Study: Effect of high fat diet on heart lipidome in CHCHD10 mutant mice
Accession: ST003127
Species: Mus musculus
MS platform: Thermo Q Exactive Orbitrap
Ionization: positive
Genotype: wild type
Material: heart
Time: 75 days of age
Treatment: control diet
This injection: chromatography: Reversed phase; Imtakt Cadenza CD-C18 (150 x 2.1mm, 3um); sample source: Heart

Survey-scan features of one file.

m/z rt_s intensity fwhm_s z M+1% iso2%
756.6334 1262 1.0e6 12 1 46 48
716.6194 1262 8.8e5 11 1 62 -
728.5955 1262 8.5e5 9 1 43 -
624.5555 1262 8.3e5 18 1 50 -
850.5696 1262 4.1e5 8 - - -
918.6939 1262 3.7e5 9 1 76 -
730.6342 1262 3.6e5 8 - - -
816.5504 1262 2.8e5 24 1 52 -
812.5559 1262 2.8e5 11 1 66 -
709.5165 1264 4.1e6 9 1 47 17
671.5593 1264 2.0e6 9 1 50 15
828.5870 1264 2.0e6 9 1 50 -
650.5715 1264 1.6e6 9 1 46 -
818.5636 1264 7.7e5 12 1 48 -
894.6920 1264 5.4e5 14 1 67 -
389.3046 1264 4.3e5 8 - - -
790.5354 1264 3.0e5 26 - - -
612.5919 1265 2.1e6 11 1 50 9
758.6017 1265 1.9e6 19 1 46 -
782.6495 1265 1.2e6 15 1 68 -
813.6198 1265 8.0e5 19 - - -
655.5269 1265 7.4e5 12 1 51 -
632.5977 1265 3.6e5 15 - - -
676.5316 1265 3.0e5 15 - - -
633.5807 1265 2.9e5 9 - - -
638.6553 1266 5.1e6 9 1 43 12
1130.1255 1266 4.0e6 7 1 79 30
748.5845 1266 2.8e6 9 1 46 9
623.6192 1266 2.6e6 9 1 19 -
824.6150 1266 2.5e6 8 - - -
603.5220 1266 2.2e6 7 1 37 -
1152.1078 1266 2.1e6 7 1 89 33
838.6820 1266 1.4e6 12 1 30 -
634.5742 1266 1.1e6 9 1 38 -
852.6830 1266 9.7e5 14 1 46 -
770.5661 1266 8.3e5 12 1 37 -
909.7083 1266 8.0e5 13 1 50 -
282.2789 1266 7.5e5 9 - - -
764.6415 1266 6.9e5 15 1 53 -
310.3102 1266 6.7e5 9 - - -
